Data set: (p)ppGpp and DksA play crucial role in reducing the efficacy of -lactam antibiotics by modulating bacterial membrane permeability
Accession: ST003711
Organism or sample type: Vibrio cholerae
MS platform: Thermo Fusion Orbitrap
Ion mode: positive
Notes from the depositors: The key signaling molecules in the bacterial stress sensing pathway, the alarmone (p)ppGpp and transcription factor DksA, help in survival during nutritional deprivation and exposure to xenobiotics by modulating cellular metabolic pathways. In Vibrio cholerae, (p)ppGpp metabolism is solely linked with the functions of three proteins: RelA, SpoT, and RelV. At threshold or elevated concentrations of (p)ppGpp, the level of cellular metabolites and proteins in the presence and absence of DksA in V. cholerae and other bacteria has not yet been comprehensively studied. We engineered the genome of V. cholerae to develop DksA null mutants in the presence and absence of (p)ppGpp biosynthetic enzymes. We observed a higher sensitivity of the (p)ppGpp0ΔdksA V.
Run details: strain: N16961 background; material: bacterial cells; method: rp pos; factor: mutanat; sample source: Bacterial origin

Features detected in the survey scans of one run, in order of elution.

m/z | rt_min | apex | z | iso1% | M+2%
329.1570 | 8.02 | 1.2e4 | - | - | -
165.0910 | 8.02 | 1.0e4 | - | - | -
81.0172 | 8.02 | 5.5e3 | - | - | -
512.3447 | 8.02 | 5.3e3 | - | - | -
325.2221 | 8.05 | 2.4e4 | - | - | -
432.2532 | 8.05 | 2.0e4 | - | - | -
141.0911 | 8.05 | 1.9e4 | - | - | -
694.8766 | 8.05 | 1.6e4 | - | - | -
562.2906 | 8.05 | 1.3e4 | - | - | -
86.0602 | 8.05 | 4.8e3 | - | - | -
93.0700 | 8.05 | 4.4e3 | - | - | -
151.9746 | 8.05 | 4.2e3 | - | - | -
358.2701 | 8.08 | 3.4e4 | - | - | -
288.2534 | 8.08 | 3.1e4 | - | - | -
69.0700 | 8.08 | 1.6e4 | - | - | -
185.0808 | 8.08 | 7.0e3 | - | - | -
245.1860 | 8.11 | 2.1e4 | - | - | -
769.4410 | 8.11 | 1.7e4 | - | - | -
135.0805 | 8.11 | 1.6e4 | - | - | -
549.8479 | 8.11 | 1.4e4 | - | - | -
443.3229 | 8.11 | 6.9e3 | - | - | -
167.1043 | 8.14 | 4.3e4 | - | - | -
149.0961 | 8.14 | 3.5e4 | - | - | -
209.1900 | 8.14 | 6.6e3 | - | - | -
116.1071 | 8.14 | 5.2e3 | - | - | -
393.0834 | 8.14 | 4.8e3 | - | - | -
308.8617 | 8.14 | 4.7e3 | - | - | -
207.0991 | 8.17 | 1.4e4 | - | - | -
244.2272 | 8.17 | 1.3e4 | - | - | -
169.1587 | 8.17 | 6.4e3 | - | - | -
522.3307 | 8.20 | 4.5e4 | - | - | -
788.7131 | 8.20 | 4.2e4 | - | - | -
789.3808 | 8.20 | 1.9e4 | - | - | -
241.2039 | 8.20 | 1.6e4 | - | - | -
164.1046 | 8.20 | 1.6e4 | - | - | -
148.9758 | 8.20 | 1.4e4 | - | - | -
588.3029 | 8.20 | 1.4e4 | - | - | -
542.8080 | 8.20 | 1.1e4 | - | - | -
475.2917 | 8.20 | 1.1e4 | - | - | -
545.2860 | 8.20 | 9.0e3 | - | - | -
199.1321 | 8.20 | 6.8e3 | - | - | -
255.1721 | 8.20 | 4.5e3 | - | - | -
538.3601 | 8.23 | 2.5e4 | - | - | -
273.1672 | 8.23 | 2.3e4 | - | - | -
473.2761 | 8.23 | 1.6e4 | - | - | -
181.0837 | 8.23 | 8.5e3 | - | - | -
277.9221 | 8.23 | 7.0e3 | - | - | -
100.1122 | 8.23 | 5.5e3 | - | - | -
223.1693 | 8.23 | 5.0e3 | - | - | -
691.5105 | 8.23 | 4.7e3 | - | - | -
89.0599 | 8.26 | 3.8e4 | - | - | -
593.3660 | 8.26 | 3.0e4 | - | - | -
180.1595 | 8.26 | 2.2e4 | - | - | -
229.0505 | 8.26 | 2.0e4 | - | - | -
247.0853 | 8.26 | 1.8e4 | - | - | -
213.1598 | 8.26 | 1.7e4 | - | - | -
750.6993 | 8.26 | 1.7e4 | 3 | 187 | -
564.8211 | 8.26 | 1.6e4 | - | - | -
567.2989 | 8.26 | 1.5e4 | 2 | 54 | -
545.3168 | 8.26 | 1.2e4 | - | - | -
859.4195 | 8.26 | 9.0e3 | - | - | -
142.9494 | 8.26 | 6.8e3 | - | - | -
123.1169 | 8.29 | 3.1e4 | - | - | -
191.1043 | 8.29 | 2.5e4 | - | - | -
586.8342 | 8.29 | 1.9e4 | 2 | 58 | -
589.3125 | 8.29 | 1.7e4 | - | - | -
567.3298 | 8.29 | 1.6e4 | - | - | -
107.0856 | 8.29 | 1.2e4 | - | - | -
207.0686 | 8.29 | 7.9e3 | - | - | -
289.2567 | 8.29 | 5.8e3 | - | - | -
313.2738 | 8.29 | 5.4e3 | - | - | -
130.0863 | 8.29 | 5.3e3 | - | - | -
464.1438 | 8.29 | 5.1e3 | - | - | -
147.0139 | 8.29 | 4.4e3 | - | - | -
290.2690 | 8.32 | 3.4e4 | - | - | -
125.0962 | 8.32 | 3.0e4 | - | - | -
151.1118 | 8.32 | 2.7e4 | - | - | -
455.3230 | 8.32 | 2.4e4 | - | - | -
169.1223 | 8.32 | 2.1e4 | - | - | -
611.3248 | 8.32 | 1.9e4 | 2 | 47 | -
608.8478 | 8.32 | 1.8e4 | - | - | -
680.3514 | 8.32 | 1.3e4 | - | - | -
589.3431 | 8.32 | 1.1e4 | - | - | -
153.0911 | 8.32 | 1.1e4 | - | - | -
205.1224 | 8.32 | 4.1e3 | - | - | -
217.1435 | 8.35 | 3.6e4 | - | - | -
733.0405 | 8.35 | 2.6e4 | - | - | -
707.8759 | 8.35 | 2.4e4 | - | - | -
633.3383 | 8.35 | 2.4e4 | - | - | -
203.1278 | 8.35 | 2.2e4 | - | - | -
189.1122 | 8.35 | 1.9e4 | - | - | -
611.3563 | 8.35 | 1.8e4 | 2 | 77 | -
129.0303 | 8.35 | 1.8e4 | - | - | -
630.8604 | 8.35 | 1.7e4 | 2 | 70 | -
167.1066 | 8.35 | 1.5e4 | - | - | -
171.1016 | 8.35 | 1.2e4 | - | - | -
88.9911 | 8.35 | 8.4e3 | - | - | -
201.1122 | 8.35 | 7.5e3 | - | - | -
151.0966 | 8.35 | 4.9e3 | - | - | -
225.1114 | 8.35 | 4.8e3 | - | - | -
